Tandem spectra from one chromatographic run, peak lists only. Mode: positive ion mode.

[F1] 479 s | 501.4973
313.2762:100 483.3712:75 227.1253:56 245.1378:54 499.2997:39 228.1311:34 105.0703:32 314.2748:31 246.1370:24 171.1031:24 489.5067:23 325.2802:22 459.0994:21 245.0861:20 482.3457:19 171.1216:19 226.9476:18 481.3626:18 75.0389:17 362.9402:17 466.3197:17 107.9615:16 366.2984:16 321.3233:15 453.2942:15 485.3761:15 158.9637:14 437.2228:14 200.8031:13 257.0594:13 499.4040:13 460.3792:12 483.1661:11 243.1183:11 263.1241:11 113.0078:10

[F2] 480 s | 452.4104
382.2952:100 380.2717:82 413.2653:67 127.1229:64 409.2122:64 340.6736:63 449.3228:58 450.3277:58 435.3153:56 278.1637:55 373.2928:55 196.2309:54 392.3320:54 331.1342:53 140.8520:50 383.3042:49 433.3291:45 441.3181:42 382.8330:41 443.3393:41 450.3114:41 246.0621:40 442.0331:40 387.2605:38 415.3003:38 429.2218:37 450.1395:36

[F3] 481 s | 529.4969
470.2855:100 510.3349:90 463.1901:89 501.4783:85 526.3709:83 227.1185:81 292.8307:81 378.3342:79 401.2137:75 322.9840:73 419.2184:73 339.2845:67 245.1444:65 271.1369:63 506.1453:63 512.3956:63 527.4488:62 527.2066:60 406.8609:58 460.9730:56 257.0308:52 432.6501:50 220.0910:48 475.7727:48

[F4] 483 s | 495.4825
226.9482:100 493.9623:87 135.0070:85 363.0113:82 493.2196:76 395.8903:73 493.3691:69 294.9416:66 492.2980:66 493.2903:66 408.2380:63 385.2694:61 288.9210:60 458.2549:57 455.2591:54 362.9165:52 382.3109:52 383.2145:52 172.7909:49 463.4319:49 272.9447:46 433.2497:45 446.3685:42 456.3190:42 363.0378:33 456.2340:28 381.3000:15

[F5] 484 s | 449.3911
381.2944:100 382.3000:24 383.2256:19 447.3036:18 186.8874:15 369.2742:15 279.1763:14 165.8525:13 383.3036:13 402.3537:13 90.9898:13 405.1523:13 262.0501:12 430.3802:12 430.8385:12 365.8258:12 384.2195:12 409.2397:11 220.1409:11 369.2474:10 393.2146:10 197.2296:10 333.2297:10 383.8491:9 447.3990:9 447.1086:8 368.2120:7 360.1283:7 275.8716:6 368.2387:5 447.2433:4

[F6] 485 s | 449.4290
381.3014:100 431.3261:75 295.2151:61 261.2166:58 337.0909:58 382.3027:56 447.1858:56 243.9471:53 227.0252:49 353.3002:49 177.0804:46 214.9758:44 327.1485:39 433.3658:38 381.3895:30 381.9259:30 383.3972:27 314.7549:23 376.2080:20 381.7509:14

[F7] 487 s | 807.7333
787.9958:100 731.2902:93 770.4669:87 713.4079:81 804.6831:80 779.9567:79 797.3005:77 796.0874:75 401.2689:73 391.0515:72 757.2251:71 785.4900:69 142.1298:65 449.0124:65 389.0474:64 315.0020:60 747.1243:60 243.9315:59 381.2922:59 327.9586:57 135.0032:56 272.9776:56 523.2203:56 727.1368:56 778.4571:55 797.0814:55 313.2986:53 805.4853:53 796.2783:52 516.9539:51 804.0116:51 391.2679:49 401.9786:49 333.2769:48 482.8418:48 469.9258:47

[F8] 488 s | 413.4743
411.3485:100 296.8994:80 269.2917:71 123.1143:69 180.9939:67 119.0879:63 371.9362:57 396.3772:53 303.1338:51 129.0525:44 400.4242:44 353.3636:43 396.4089:43 354.2506:40 393.3533:40 375.2706:39 397.4198:14

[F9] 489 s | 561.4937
559.3823:100 559.3328:67 559.1243:50 491.9208:42 490.9063:39 408.2939:36 479.3282:35 311.2960:34 232.1258:33 262.2560:33 347.8494:32 184.8906:29 226.1025:28 325.7891:28 559.0491:28 474.9341:26 559.8444:25 529.0891:24 554.8699:24

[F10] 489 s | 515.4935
395.3318:100 242.9223:98 129.0548:95 217.2013:93 283.0826:93 221.1307:91 513.3630:88 177.1040:84 327.2992:81 497.3816:81 401.2565:79 438.3458:77 457.3987:74 396.3294:72 313.2983:70 381.2918:70 395.3002:63 437.3363:61 296.2173:58 311.2976:58 381.3346:58 475.1900:58 299.1077:54 339.2933:49 330.7423:47 512.3222:47 164.9260:46 383.8760:46 414.3388:46 133.0796:44 265.0279:42 259.1686:40 394.2763:40 379.7781:35 264.1767:25

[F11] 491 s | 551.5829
517.3402:100 273.0497:92 517.8311:83 440.8865:81 272.2021:77 482.2601:77 435.8499:75 144.0863:74 359.2072:72 403.1880:72 315.1783:70 549.4885:70 200.9489:68 486.7932:66 532.0453:64 548.3837:64 311.2942:58 358.3347:57 381.2880:57 411.3553:53 469.1976:51 518.8372:51 119.0857:49 478.4661:49 481.2521:49 549.3995:49 507.4296:42 549.3464:42 265.1608:25 313.2984:25 440.2768:9

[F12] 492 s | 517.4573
515.3628:100 515.4171:67 270.9794:65 139.0629:59 379.9221:55 514.2975:55 484.3253:54 515.2861:54 242.9258:52 515.7831:52 431.2766:50 514.8571:49 264.9992:47 498.3946:47 158.9597:41 244.9115:41 468.8017:41 515.2161:41 502.4182:40 515.2545:40 381.2980:39 499.3857:36 503.8822:35

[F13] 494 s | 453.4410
341.2578:100 267.0732:80 381.2917:76 322.2120:67 414.2791:65 439.3556:64 245.1515:62 375.3524:62 451.2842:62 159.1143:60 451.2240:60 435.3069:58 153.9885:55 383.0665:55 451.3362:51 376.3436:42 341.7210:25

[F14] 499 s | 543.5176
541.2528:100 524.3231:77 125.0606:65 509.3282:65 463.3595:61 495.3346:61 288.1507:58 348.9755:57 375.2827:57 522.3610:57 272.9779:52 482.9254:52 401.1417:51 427.9199:49 407.0935:48 507.5067:47 527.1378:45 523.4257:44 541.3569:44 167.8728:43 419.3444:40 370.9243:39 406.9449:39 412.0787:39 431.1694:38 505.2501:35 270.9725:34 473.1806:32 478.2364:32 477.3578:31 458.9542:29 507.1975:21 540.3997:13 540.3349:12

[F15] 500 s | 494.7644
492.9789:100 362.9227:87 270.9739:82 95.0871:81 220.9300:79 455.3423:79 464.0364:77 492.6546:73 424.8818:71 427.1669:71 314.9952:69 423.2936:68 449.3838:68 475.4295:68 317.1247:66 466.3925:66 384.8831:64 428.2162:63 288.9212:60 430.9049:60 135.0010:58 476.2802:58 492.3808:55 214.9525:53 226.9500:53 337.2299:53 356.9112:53 479.3465:53

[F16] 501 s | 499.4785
226.9506:100 479.9657:91 497.2849:63 100.0472:48 373.7039:41 419.3746:41 419.4021:40 480.7022:35 194.9756:34 362.9079:34 362.9353:34 495.8483:34 452.0662:32 483.3845:31 496.3626:30 168.1075:28 292.9667:27 312.2714:27 363.4173:27 429.2791:27 497.3706:27 320.8703:26 483.4589:25 432.8649:21 481.2651:19 313.7816:16 481.6712:14 227.2862:12 479.0416:11

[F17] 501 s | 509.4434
507.3242:100 506.3553:58 353.2929:53 507.2063:50 251.1252:46 460.8572:44 507.6680:43 444.8651:41 450.7979:41 124.0480:39 298.2830:39 507.3640:38 163.1120:35 293.8767:35 507.7980:35 353.3303:34 480.3053:34 488.5691:32 507.5021:31 302.7947:25 474.9133:23 340.9599:13 468.3712:13 341.3458:10 338.1385:5

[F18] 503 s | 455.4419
157.0352:100 448.7896:81 111.0430:78 183.1770:78 210.1173:72 269.2498:67 211.1106:64 436.3662:64 386.2469:62 370.1776:55 313.3062:52 407.3185:52 449.8355:41 255.8073:33 134.9971:29 115.9841:9

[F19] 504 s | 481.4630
429.3451:100 440.8246:98 344.8729:86 479.1766:84 479.3778:75 128.9487:67 437.5055:67 437.7802:65 173.0788:60 200.1860:60 137.1363:54 265.1385:53 424.2972:53 478.2232:46 451.6855:40 441.2173:33

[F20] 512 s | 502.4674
500.3771:100 499.3800:91 117.1011:83 500.7657:81 331.2030:73 369.8946:73 431.9097:70 499.2485:63 218.1090:57 252.8785:56 158.9588:53 270.0765:53 499.5485:53 203.0170:50 216.9176:47 301.9128:47 465.3408:47 493.5255:47 362.9209:46 261.1463:43 500.3904:41 359.2874:39 432.8820:39 459.7606:30 483.4288:30

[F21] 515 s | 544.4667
510.3445:100 510.8429:44 511.3432:34 500.8498:23 541.3928:22 406.9633:17 542.3597:16 542.9029:14 135.0069:13 498.8835:13 106.0678:13 245.9059:13 443.3430:12 510.3938:12 541.2972:12 289.1478:12 488.5515:12 511.8639:12 512.8277:12 502.4407:11 358.2694:11 158.9611:10 320.8667:10 542.4069:10 404.9244:10 488.3364:10 338.9934:10 533.3091:10 431.8389:9 205.2483:9 312.9855:9 428.8835:9

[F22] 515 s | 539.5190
270.9785:100 388.4122:86 295.9781:85 488.3316:85 100.9468:79 135.0033:76 510.3528:76 512.2556:73 519.0057:71 269.9945:68 510.8515:68 152.9826:67 271.9794:67 304.1500:64 240.8988:62 502.3828:62 406.9609:61 458.9371:61 499.2747:61 337.9392:59 128.9509:58 226.9504:55 536.8254:55 465.6880:53 265.9654:52 375.2016:50 488.8374:50 529.3556:50 254.0281:48 493.1095:48 536.4152:48 537.3695:42 537.4295:42

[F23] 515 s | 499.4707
496.8141:100 362.9235:78 226.9520:74 430.9137:54 496.3175:40 158.9561:29 429.4440:28 346.8155:26 379.2826:25 466.3065:25 497.8129:25 398.1941:24 463.2437:24 428.1832:24 468.8019:24 496.3668:24 365.3848:23 402.3101:23 232.1353:21 373.7077:21 388.3612:21 497.2361:20 294.9464:20 497.3293:20 438.2341:19 276.1561:18 409.8601:18 381.9144:17 484.4174:17

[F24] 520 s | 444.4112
226.9550:100 441.7576:99 264.9480:60 442.2652:59 444.4172:58 293.2092:55 318.1892:55 268.9564:53 373.1510:53 442.3266:50 243.9401:49 310.9935:47 442.7493:47 306.8842:44 401.3409:44 400.9034:42 303.1798:37 308.0845:32 441.3103:32 332.9365:26 314.0819:23

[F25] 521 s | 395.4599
393.2068:100 159.1170:60 136.0598:30 145.1038:30 299.7904:30 329.2361:29 193.1911:29 119.0817:28 149.0341:28 275.3371:28 168.1516:27 393.2431:27 137.1292:24 135.1145:23 147.1142:22 325.1261:22 392.9842:22 236.9808:21 215.1746:21 249.1838:21 144.0867:19 226.9567:18 120.8666:17 289.2870:14 393.2966:13 328.1503:13 192.0007:9 244.2553:8 336.8432:6

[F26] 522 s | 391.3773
149.0236:100 389.1044:88 389.1742:27 344.3193:25 375.1674:24 120.9935:21 298.9125:21 140.0362:20 373.2276:20

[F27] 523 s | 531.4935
529.3167:100 529.3643:74 135.0082:42 528.4001:38 226.9521:37 252.9008:37 327.1169:34 329.2399:32 92.9074:31 464.2644:31 191.1003:31 256.9640:30 304.8484:26 427.1923:26 529.4036:26 496.2614:25 261.1368:24 414.8831:24 463.3559:24 528.2401:24 430.8933:23 529.2695:23 465.9207:21 461.2596:20 96.8845:20 484.3439:20 526.9513:18

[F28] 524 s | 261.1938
259.1218:100 246.1216:92 259.0734:81 259.1727:75 259.1498:66

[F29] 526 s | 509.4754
506.8835:100 135.0056:84 218.1968:83 500.3999:77 256.8136:74 374.9086:74 341.1985:72 507.8087:71 443.9337:70 507.2907:68 509.4760:65 280.9579:59 410.9281:59 480.2527:59 507.3250:59 223.1266:55 87.8814:54 270.9630:54 308.8909:54 471.0618:52 300.9865:51 258.1801:49 506.4670:49 507.3719:49 375.3171:48 442.8612:48 485.8196:48 257.1261:46 379.2166:43 388.9062:42 507.2061:36

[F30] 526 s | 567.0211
226.9500:100 362.9288:42 565.3937:38 430.9122:36 565.4263:35 184.8908:26 430.9873:25 90.9860:22 541.3201:22 158.9585:21 431.9669:20 299.0909:20 531.3674:19 197.0369:18 563.4337:16 564.4306:14 81.9275:14 294.9424:13 337.0836:13 533.4697:13 565.3494:13 521.3107:12 363.9331:11 166.1910:9 498.3679:9 565.2629:8 227.2051:7 538.2645:6

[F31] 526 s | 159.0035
146.0813:100 106.0514:38 115.9604:37 145.0889:36 157.0826:33 150.0412:30 133.9741:28 118.1129:7

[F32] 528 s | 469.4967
226.9517:100 467.3081:91 337.1715:65 158.9611:62 265.9610:62 380.0425:62 132.9857:60 336.9194:57 462.0027:54 467.3512:52 261.0559:46 177.0541:45 467.2608:35 381.3236:31 465.1943:28

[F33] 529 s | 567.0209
226.9497:100 362.9261:61 294.9356:50 559.7656:42 123.0815:39 509.8448:35 298.3621:32 135.0080:31 158.9639:30 542.6315:29 531.3766:28 564.3545:27 565.4810:27 565.3534:27 329.1636:26 301.1145:25 365.9366:25 400.8868:25 430.9216:25 364.9286:24 227.9557:23 353.2706:23 432.9023:23 377.2356:22 565.4266:22 360.9372:21 499.3771:21 501.4067:20 431.9342:20 310.7193:19 385.2074:18 415.9167:18 565.2019:18 314.2718:17 548.4547:17 554.7633:16

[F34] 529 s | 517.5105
514.4088:100 515.4180:70 515.3602:69 158.9637:41 227.9678:39 313.8910:35 454.4640:32 135.0057:30 226.9475:30 451.2692:30 515.8648:30 187.0998:29 449.8860:29 312.9857:28 353.9628:24 470.8199:24 243.9473:24 270.9763:24 377.2202:22 235.1219:21 261.1589:20 430.8349:20 250.1866:19 381.3004:16 293.8904:10 430.8927:10 515.1194:10 456.2898:9 356.6971:8 181.0531:4 388.0791:4 487.2639:4

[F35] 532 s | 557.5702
555.2606:100 129.0573:89 413.4575:87 133.0800:79 217.1022:76 466.2211:75 554.8715:73 520.6303:71 492.8053:68 446.3819:67 489.1812:67 262.9468:65 294.9422:63 554.3743:63 86.9421:57 556.0251:56 320.8742:54 352.8933:54 433.1014:54 359.8156:49 374.8976:49 402.4183:49 463.7026:49 189.8260:48 447.3199:46 555.2981:41 554.2530:36

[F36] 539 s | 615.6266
613.3321:100 107.9698:85 584.8640:83 270.9796:81 610.0603:81 281.2651:76 430.9094:76 555.8654:76 164.0767:68 413.3724:68 429.3784:68 483.2799:68 583.3829:68 413.9106:66 411.3522:64 512.9767:64 539.4244:64 465.2162:63 486.2238:58 582.3988:58 612.3034:58 362.9170:56 338.3602:54 419.9438:54 420.8699:54 612.9929:54 411.9698:53 612.8845:51 380.2794:49 456.3579:47 599.8469:42 612.3477:42

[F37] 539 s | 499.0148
226.9505:100 362.9269:57 430.9157:55 152.9606:28 294.9329:24 362.9687:24 497.3829:23 496.3450:23 497.2701:23 439.3723:22 458.3877:22 431.9261:21 456.8341:21 363.9232:21 465.3320:21 160.9694:20 407.9532:20 421.0944:20 333.1103:20 91.0545:19 354.2662:19 384.9186:19 453.0231:19 364.9174:18 458.9459:18 497.3228:18 362.2691:17 388.8479:17 169.1204:17 266.3096:16 348.0322:16 455.3766:16 158.9656:15 496.3938:15 297.8366:15 364.9478:14

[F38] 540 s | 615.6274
601.0278:100 613.3344:92 275.1492:83 281.2155:78 594.8633:78 407.9540:75 421.2258:75 505.3988:75 478.8990:73 590.3780:73 611.9304:73 582.4423:72 613.0974:72 377.7854:69 124.8363:67 430.9101:67 531.0750:67 294.9426:66 296.0063:66 408.9512:66 412.4190:66 261.1530:64 450.8413:64 568.8561:64 381.2935:62 609.4184:61 285.2170:59 481.2576:58 607.1407:58 135.0036:56 221.0754:56 249.1967:56 273.1659:56 597.0491:56 285.0893:55 391.9071:55

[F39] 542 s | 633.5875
430.9163:100 226.9502:97 498.8991:71 313.3103:64 362.9225:57 566.8926:57 561.8684:46 631.4387:45 627.3934:43 630.3923:43 613.0975:42 618.3655:42 631.5469:41 160.0798:39 631.0214:38 135.0028:36 285.0994:36 227.1279:35 322.2019:34 608.4015:34 158.9823:33 170.9915:33 630.6821:33 217.1172:33 347.1425:33 630.9269:33 246.2249:32 258.3152:32

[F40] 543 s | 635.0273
430.9120:100 633.4526:100 226.9517:95 498.8994:79 158.9658:41 362.9225:35 632.4432:29 211.7793:28 586.3528:28 633.3203:27 591.3308:27 632.9276:26 611.0791:26 265.9563:24 253.0592:23 329.2473:23 432.8618:22 270.9768:22 303.1753:22 632.8275:22 390.9308:21 442.2890:21 567.8884:21 359.9595:21 566.8799:21 633.3661:21 419.2231:19 599.7748:19 207.8424:19 367.9155:19 449.1867:19

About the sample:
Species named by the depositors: Homo sapiens
Mass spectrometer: maXis
Dataset: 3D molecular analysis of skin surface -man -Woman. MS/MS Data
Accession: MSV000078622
